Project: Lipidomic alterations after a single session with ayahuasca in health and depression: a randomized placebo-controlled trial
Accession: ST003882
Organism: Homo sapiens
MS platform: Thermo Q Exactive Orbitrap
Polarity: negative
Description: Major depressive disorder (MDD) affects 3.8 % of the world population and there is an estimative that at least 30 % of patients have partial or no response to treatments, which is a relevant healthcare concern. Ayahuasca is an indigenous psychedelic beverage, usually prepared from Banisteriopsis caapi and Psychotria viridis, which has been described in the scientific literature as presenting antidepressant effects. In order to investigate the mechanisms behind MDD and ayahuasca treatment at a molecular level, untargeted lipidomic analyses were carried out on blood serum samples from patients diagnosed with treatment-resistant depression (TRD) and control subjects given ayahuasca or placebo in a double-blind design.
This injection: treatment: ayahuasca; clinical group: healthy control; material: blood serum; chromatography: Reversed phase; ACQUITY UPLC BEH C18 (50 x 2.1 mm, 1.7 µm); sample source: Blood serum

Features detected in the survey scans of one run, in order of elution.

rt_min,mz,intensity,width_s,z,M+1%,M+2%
12.87,125.995,3.0e5,94,-,-,-
12.87,286.003,2.2e5,15,-,-,-
12.87,481.221,1.5e5,8,-,-,-
12.87,313.275,1.4e5,7,-,-,-
12.88,423.179,3.2e5,73,-,-,-
12.88,367.134,2.5e5,9,-,-,-
12.88,436.183,2.3e5,15,-,-,-
12.88,293.080,2.3e5,52,-,-,-
12.88,525.247,1.7e5,6,-,-,-
12.88,153.023,1.7e5,29,-,-,-
12.89,365.137,5.0e5,101,-,-,-
12.89,351.122,3.2e5,44,-,-,-
12.89,351.158,2.5e5,28,-,-,-
12.89,287.045,1.8e5,12,-,-,-
12.89,399.275,1.7e5,12,-,-,-
12.89,399.203,1.7e5,12,-,-,-
12.89,387.239,1.7e5,4,-,-,-
12.90,295.095,3.2e5,36,-,-,-
12.90,321.111,2.8e5,78,-,-,-
12.90,519.149,2.8e5,73,-,-,-
12.90,469.221,2.4e5,6,-,-,-
12.90,509.252,2.3e5,20,-,-,-
12.90,159.976,1.9e5,14,-,-,-
12.90,391.153,1.7e5,12,-,-,-
12.90,101.061,1.6e5,17,-,-,-
12.90,422.204,1.4e5,8,-,-,-
12.92,409.164,4.0e5,52,-,-,-
12.92,396.146,3.3e5,32,-,-,-
12.92,108.997,3.2e5,66,-,-,-
12.92,260.946,2.9e5,18,-,-,-
12.92,206.975,2.6e5,21,-,-,-
12.92,427.174,1.7e5,11,-,-,-
12.92,452.214,1.6e5,4,-,-,-
12.92,335.236,1.6e5,7,-,-,-
12.92,489.270,1.4e5,7,-,-,-
12.93,497.167,4.3e5,38,-,-,-
12.93,397.332,1.8e5,4,-,-,-
12.93,449.195,1.6e5,14,-,-,-
12.93,369.168,1.5e5,12,-,-,-
12.93,220.981,1.5e5,7,-,-,-
12.93,356.172,1.5e5,9,-,-,-
12.93,465.987,1.4e5,6,-,-,-
12.94,209.969,3.5e5,99,-,-,-
12.94,411.179,3.1e5,82,-,-,-
12.94,339.122,1.8e5,18,-,-,-
12.94,395.166,1.8e5,15,-,-,-
12.94,433.244,1.6e5,10,-,-,-
12.95,126.905,2.1e5,4,-,-,-
12.95,166.087,1.8e5,10,-,-,-
12.95,361.989,1.6e5,3,-,-,-
12.96,341.137,3.1e5,94,-,-,-
12.96,179.956,2.1e5,16,-,-,-
12.96,422.302,1.6e5,5,-,-,-
12.96,126.092,1.4e5,9,-,-,-
12.98,307.096,3.5e5,65,-,-,-
12.98,451.211,3.5e5,33,-,-,-
12.98,349.142,3.3e5,82,-,-,-
12.98,339.158,2.3e5,55,-,-,-
12.98,421.164,2.1e5,10,-,-,-
12.98,200.905,2.0e5,10,-,-,-
12.98,395.148,1.9e5,18,-,-,-
12.98,420.187,1.4e5,9,-,-,-
12.98,461.276,1.3e5,7,-,-,-
12.99,171.889,5.3e5,15,-,-,-
12.99,309.111,3.4e5,81,-,-,-
12.99,381.205,2.5e5,16,-,-,-
12.99,355.153,2.4e5,41,-,-,-
12.99,424.180,2.3e5,24,-,-,-
12.99,334.971,2.0e5,11,-,-,-
12.99,325.201,1.9e5,7,-,-,-
12.99,200.174,1.7e5,4,-,-,-
12.99,142.981,1.6e5,6,-,-,-
12.99,774.544,1.5e5,17,-,-,-
12.99,152.937,1.5e5,6,-,-,-
13.00,429.249,2.1e5,15,-,-,-
13.00,286.969,2.1e5,11,-,-,-
13.00,343.140,1.7e5,7,-,-,-
13.01,383.144,3.2e5,60,-,-,-
13.01,279.101,2.6e5,55,-,-,-
13.01,437.195,2.4e5,30,-,-,-
13.01,455.206,1.8e5,12,-,-,-
13.01,445.208,1.6e5,11,-,-,-
13.01,357.229,1.6e5,9,-,-,-
13.01,363.158,1.4e5,7,-,-,-
13.03,222.952,3.7e5,39,-,-,-
13.03,173.886,3.5e5,16,-,-,-
13.03,369.128,3.0e5,53,-,-,-
13.03,230.915,2.2e5,13,-,-,-
13.03,155.911,2.2e5,11,-,-,-
13.03,478.229,2.1e5,27,-,-,-
13.03,293.116,1.7e5,10,-,-,-
13.03,425.195,1.7e5,9,-,-,-
13.03,122.033,1.4e5,9,-,-,-
13.03,315.254,1.3e5,12,-,-,-
13.04,255.088,2.8e5,52,-,-,-
13.04,323.127,2.4e5,44,-,-,-
13.04,508.240,1.7e5,9,-,-,-
13.04,135.045,1.7e5,7,-,-,-
13.05,353.137,4.5e5,63,-,-,-
13.05,397.162,2.4e5,50,-,-,-
13.05,397.200,2.0e5,34,-,-,-
13.06,198.908,5.4e5,18,-,-,-
13.06,287.114,3.8e5,134,-,-,-
13.06,175.001,2.4e5,15,-,-,-
13.06,182.950,2.4e5,36,-,-,-
13.06,144.870,2.1e5,14,-,-,-
13.07,381.169,2.9e5,71,-,-,-
13.07,425.327,1.7e5,14,-,-,-
13.07,275.114,1.3e5,6,-,-,-
13.09,515.300,5.1e5,22,-,-,-
13.09,484.312,3.6e5,30,-,-,-
13.09,146.867,2.4e5,17,-,-,-
13.09,259.082,2.3e5,34,-,-,-
13.09,367.262,2.1e5,9,-,-,-
13.09,492.246,1.8e5,15,-,-,-
13.09,261.098,1.6e5,7,-,-,-
13.09,385.296,1.4e5,6,-,-,-
13.10,591.280,5.1e5,20,1,44,64
13.10,197.930,3.6e5,27,-,-,-
13.10,171.066,2.9e5,106,-,-,-
13.10,283.118,1.9e5,3,-,-,-
13.11,137.028,5.6e5,8,-,-,-
13.11,173.004,4.3e5,20,-,-,-
13.11,243.087,3.1e5,27,-,-,-
13.11,407.148,2.1e5,6,-,-,-
13.11,229.072,2.0e5,6,-,-,-
13.11,125.097,1.6e5,11,-,-,-
13.11,287.994,1.6e5,7,-,-,-
13.12,485.307,4.0e5,30,-,-,-
13.12,561.288,1.9e5,9,-,-,-
13.12,295.132,1.6e5,6,-,-,-
13.12,211.098,1.5e5,8,-,-,-
13.12,397.332,1.4e5,7,-,-,-
13.13,618.299,5.2e5,10,-,-,-
13.13,204.994,4.6e5,20,-,-,-
13.13,130.992,2.7e5,10,-,-,-
13.13,313.130,2.5e5,13,-,-,-
13.13,355.286,2.0e5,12,-,-,-
13.13,443.046,1.8e5,6,-,-,-
13.13,329.197,1.4e5,8,-,-,-
13.14,516.302,1.9e5,6,-,-,-
13.14,144.111,1.6e5,11,-,-,-
13.16,380.033,5.0e5,27,-,-,-
13.16,489.248,4.0e5,19,-,-,-
13.16,387.166,2.2e5,20,-,-,-
13.16,135.045,1.7e5,9,-,-,-
13.16,343.212,1.6e5,10,-,-,-
13.17,354.014,3.4e5,22,-,-,-
13.17,338.937,2.7e5,13,-,-,-
13.17,159.103,2.3e5,17,-,-,-
13.17,271.155,2.2e5,27,-,-,-
13.17,250.917,1.8e5,22,-,-,-
13.17,489.190,1.3e5,8,-,-,-
13.18,323.021,3.7e5,21,-,-,-
13.18,125.043,3.0e5,19,-,-,-
13.18,416.921,2.5e5,9,-,-,-
13.18,141.053,2.4e5,7,-,-,-
13.19,514.304,4.6e5,23,-,-,-
13.19,615.324,3.9e5,21,-,-,-
13.19,364.979,3.3e5,12,-,-,-
13.19,307.998,2.7e5,12,-,-,-
13.19,334.918,2.6e5,19,-,-,-
13.19,277.936,2.6e5,30,-,-,-
13.19,433.208,2.5e5,16,-,-,-
13.19,127.040,2.3e5,26,-,-,-
13.19,201.021,1.5e5,4,-,-,-
13.19,216.989,1.4e5,4,-,-,-
13.20,289.129,4.1e5,20,-,-,-
13.20,141.011,3.8e5,10,-,-,-
13.20,112.077,2.6e5,17,-,-,-
13.20,241.057,2.2e5,17,-,-,-
13.20,357.968,2.2e5,7,-,-,-
13.20,325.201,2.1e5,7,-,-,-
13.20,531.283,1.8e5,8,-,-,-
13.22,183.103,2.4e5,31,-,-,-
13.22,255.049,2.4e5,4,-,-,-
13.22,150.002,2.1e5,21,-,-,-
13.22,365.956,1.9e5,9,-,-,-
13.22,253.108,1.9e5,6,-,-,-
13.23,414.923,3.3e5,19,-,-,-
13.23,224.023,3.1e5,16,-,-,-
13.23,361.224,2.0e5,16,-,-,-
13.23,141.024,2.0e5,10,-,-,-
13.23,297.008,2.0e5,7,-,-,-
13.24,198.976,4.5e5,13,-,-,-
13.24,441.942,3.9e5,17,-,-,-
13.24,225.995,3.6e5,14,-,-,-
13.24,547.990,3.4e5,9,-,-,-
13.24,343.176,2.6e5,10,-,-,-
13.24,523.945,2.1e5,5,-,-,-
13.24,319.140,1.7e5,6,-,-,-
13.24,297.135,1.7e5,5,-,-,-
13.25,287.045,4.3e5,26,-,-,-
13.25,468.308,3.7e5,29,-,-,-
13.25,444.985,3.4e5,12,-,-,-
13.25,250.982,3.1e5,17,-,-,-
13.25,100.934,3.0e5,41,-,-,-
13.25,547.312,2.6e5,14,-,-,-
13.25,286.003,2.6e5,22,-,-,-
13.25,616.326,2.3e5,8,-,-,-
13.26,209.067,5.3e5,26,-,-,-
13.26,141.023,5.2e5,21,-,-,-
13.26,141.011,4.5e5,5,-,-,-
13.26,493.339,4.3e5,14,-,-,-
13.26,390.001,4.0e5,14,-,-,-
13.26,332.920,3.9e5,16,-,-,-
13.26,187.061,3.8e5,4,-,-,-
13.26,213.077,3.3e5,94,-,-,-
13.26,194.989,3.1e5,11,-,-,-
13.26,445.244,2.9e5,14,-,-,-
13.26,141.061,2.7e5,22,-,-,-
13.26,207.066,2.6e5,12,-,-,-
13.26,901.597,2.5e5,9,-,-,-
13.26,543.284,2.2e5,17,-,-,-
13.26,159.976,2.2e5,9,-,-,-
13.26,303.040,2.0e5,14,-,-,-
13.26,937.897,1.8e5,9,-,-,-
13.26,206.995,1.6e5,16,-,-,-
13.28,742.539,5.5e5,12,1,61,-
13.28,670.575,5.1e5,4,-,-,-
13.28,300.081,4.7e5,27,-,-,-
13.28,520.282,4.4e5,14,-,-,-
13.28,227.093,3.8e5,115,-,-,-
13.28,116.929,3.4e5,41,-,-,-
13.28,255.087,3.1e5,8,-,-,-
13.28,591.319,3.0e5,9,-,-,-
13.28,496.927,2.6e5,12,-,-,-
13.28,473.278,2.5e5,8,-,-,-
13.28,824.544,2.1e5,4,-,-,-
13.28,317.124,2.1e5,35,-,-,-
13.28,489.270,2.0e5,9,-,-,-
13.28,325.238,2.0e5,4,-,-,-
13.28,419.228,2.0e5,22,-,-,-
13.28,125.097,2.0e5,6,-,-,-
13.28,794.548,2.0e5,8,-,-,-
13.28,461.239,2.0e5,11,-,-,-
13.28,139.077,1.8e5,21,-,-,-
13.28,357.228,1.7e5,12,-,-,-
13.28,403.270,1.5e5,6,-,-,-
13.29,516.935,3.0e5,9,-,-,-
13.29,229.045,2.2e5,17,-,-,-
13.30,314.928,2.7e5,9,-,-,-
13.30,203.009,2.7e5,13,-,-,-
13.30,158.127,2.3e5,19,-,-,-
13.30,159.103,2.1e5,7,-,-,-
13.30,125.061,2.0e5,9,-,-,-
13.30,522.968,1.9e5,11,-,-,-
13.31,596.957,5.3e5,17,-,-,-
13.31,574.967,4.5e5,9,-,-,-
13.31,389.077,4.4e5,17,-,-,-
13.31,178.978,4.4e5,45,-,-,-
13.31,301.078,3.8e5,19,-,-,-
13.31,602.974,3.4e5,13,-,-,-
13.31,169.051,3.4e5,26,-,-,-
13.31,186.114,3.4e5,5,-,-,-
13.31,359.939,3.3e5,25,-,-,-
13.31,385.002,3.2e5,20,-,-,-
13.31,429.213,3.2e5,5,-,-,-
13.31,425.054,2.7e5,26,-,-,-
13.31,257.052,2.7e5,21,-,-,-
13.31,709.021,2.7e5,14,-,-,-
13.31,678.959,2.6e5,14,-,-,-
13.31,298.247,2.5e5,6,-,-,-
13.31,150.056,2.5e5,6,-,-,-
13.31,225.038,2.3e5,11,-,-,-
13.31,315.040,2.2e5,7,-,-,-
13.31,359.084,1.7e5,12,-,-,-
13.32,318.995,4.8e5,9,-,-,-
13.32,309.032,4.5e5,26,-,-,-
13.32,208.935,3.7e5,12,-,-,-
13.32,129.976,2.8e5,14,-,-,-
13.32,199.061,2.5e5,23,-,-,-
13.32,402.998,2.4e5,10,-,-,-
13.32,449.098,2.4e5,19,-,-,-
13.32,506.955,2.2e5,9,-,-,-
13.32,473.239,2.1e5,5,-,-,-
13.32,440.950,1.7e5,5,-,-,-
13.34,373.011,4.8e5,16,-,-,-
13.34,900.595,4.0e5,20,-,-,-
13.34,483.002,3.3e5,9,-,-,-
13.34,523.331,2.3e5,11,-,-,-
13.34,303.145,2.2e5,6,-,-,-
13.35,291.008,5.1e5,14,-,-,-
13.35,237.993,4.8e5,12,-,-,-
13.35,209.004,3.5e5,17,-,-,-
13.35,376.954,3.3e5,9,-,-,-
13.35,122.061,2.4e5,18,-,-,-
13.36,232.925,5.3e5,16,-,-,-
13.36,178.943,4.5e5,13,-,-,-
13.36,434.932,4.5e5,14,-,-,-
13.36,688.989,3.4e5,11,-,-,-
13.36,580.970,3.0e5,15,-,-,-
13.36,613.002,2.9e5,12,-,-,-
13.36,340.987,2.5e5,10,-,-,-
13.36,418.968,2.5e5,5,-,-,-
13.36,367.997,2.5e5,9,-,-,-
13.36,367.029,2.4e5,12,-,-,-
13.36,519.031,2.4e5,19,-,-,-
13.36,582.941,1.6e5,9,-,-,-
13.37,434.948,4.3e5,15,-,-,-
13.37,203.983,4.0e5,16,-,-,-
13.37,258.984,3.6e5,22,-,-,-
13.37,285.994,2.8e5,16,-,-,-
13.37,351.016,2.6e5,10,-,-,-
13.37,342.949,2.6e5,9,-,-,-
13.37,255.949,2.2e5,7,-,-,-
13.37,396.931,2.0e5,7,-,-,-
13.37,216.986,2.0e5,3,-,-,-
13.37,197.082,1.8e5,30,-,-,-
13.37,260.982,1.8e5,5,-,-,-
13.37,500.939,1.5e5,6,-,-,-
13.39,183.033,2.9e5,14,-,-,-
13.39,352.978,2.9e5,7,-,-,-
13.40,424.952,3.3e5,12,-,-,-
13.40,650.951,3.2e5,10,-,-,-
13.40,171.066,2.8e5,16,-,-,-
13.40,256.946,2.7e5,12,-,-,-
13.40,220.981,2.3e5,7,-,-,-
13.40,386.983,2.2e5,7,-,-,-
13.41,216.989,4.9e5,14,-,-,-
13.41,193.962,3.8e5,20,-,-,-
13.41,558.987,3.4e5,12,-,-,-
13.41,462.969,2.7e5,6,-,-,-
13.41,196.952,2.2e5,13,-,-,-
13.41,300.263,1.8e5,7,-,-,-
13.42,868.607,3.4e5,17,-,-,-
13.42,416.974,3.3e5,13,-,-,-
13.42,189.007,3.1e5,10,-,-,-
13.42,498.966,2.5e5,12,-,-,-
13.42,623.976,2.4e5,17,-,-,-
13.42,192.995,2.1e5,9,-,-,-
13.42,542.320,1.8e5,9,-,-,-
13.42,478.229,1.8e5,6,-,-,-
13.42,489.270,1.7e5,9,-,-,-
13.43,270.926,5.2e5,15,-,-,-
13.43,541.973,3.8e5,20,-,-,-
13.43,590.940,3.7e5,13,-,-,-
13.43,832.913,3.4e5,7,-,-,-
13.43,750.910,2.8e5,7,-,-,-
13.43,542.992,2.7e5,17,-,-,-
13.43,492.961,2.6e5,16,-,-,-
13.43,197.963,2.5e5,7,-,-,-
13.43,343.176,2.1e5,13,-,-,-
13.43,516.951,1.9e5,17,-,-,-
13.43,529.038,1.8e5,4,-,-,-
13.43,448.037,1.7e5,7,-,-,-
13.43,307.096,1.5e5,6,-,-,-
13.45,352.945,5.5e5,9,-,-,-
13.45,754.937,4.7e5,9,-,-,-
13.45,383.014,3.7e5,9,-,-,-
13.45,552.970,3.3e5,10,-,-,-
13.45,610.995,3.2e5,12,-,-,-
13.45,738.959,3.0e5,11,-,-,-
13.45,361.990,2.9e5,17,-,-,-
13.45,188.972,2.7e5,14,-,-,-
13.45,860.993,2.5e5,8,-,-,-
13.45,785.008,2.5e5,14,-,-,-
13.45,140.972,2.2e5,16,-,-,-
13.45,584.992,2.2e5,4,-,-,-
13.45,217.108,2.0e5,17,-,-,-
13.45,583.029,1.9e5,8,-,-,-
13.46,460.989,5.7e5,12,-,-,-
13.46,216.920,5.5e5,10,-,-,-
13.46,379.003,5.2e5,8,-,-,-
13.46,427.002,4.4e5,12,-,-,-
13.46,428.915,4.1e5,14,-,-,-
13.46,141.023,3.8e5,6,-,-,-
13.46,336.967,3.8e5,9,-,-,-
13.46,814.944,3.7e5,7,-,-,-
13.46,682.012,3.4e5,7,-,-,-
13.46,636.975,3.1e5,9,-,-,-
13.46,976.580,2.8e5,9,-,-,-
13.46,344.039,2.8e5,19,-,-,-
13.46,510.918,2.7e5,9,-,-,-
13.46,779.993,2.6e5,9,-,-,-
13.46,502.028,2.3e5,11,-,-,-
13.46,375.202,1.9e5,18,-,-,-
13.47,314.980,4.3e5,19,-,-,-
13.47,238.990,4.3e5,15,-,-,-
13.47,672.935,4.2e5,14,-,-,-
13.47,363.008,3.1e5,13,-,-,-
13.47,206.980,2.7e5,12,-,-,-
13.47,243.124,2.6e5,7,-,-,-
13.47,157.036,2.5e5,8,-,-,-
13.47,748.921,2.3e5,10,-,-,-
13.47,764.975,2.3e5,7,-,-,-
13.47,488.936,2.0e5,5,-,-,-
13.47,454.940,1.5e5,5,-,-,-
13.47,896.944,1.2e5,6,-,-,-
13.48,682.972,5.1e5,10,-,-,-
13.48,524.023,4.7e5,8,-,-,-
13.48,472.969,4.3e5,9,-,-,-
13.48,525.019,2.6e5,9,-,-,-
13.48,502.989,2.4e5,8,-,-,-
13.48,194.928,2.3e5,7,-,-,-
13.48,617.959,2.3e5,14,-,-,-
13.48,227.129,2.0e5,7,-,-,-
13.48,630.959,1.6e5,13,-,-,-
13.48,139.076,1.6e5,4,-,-,-
13.48,433.208,1.6e5,7,-,-,-
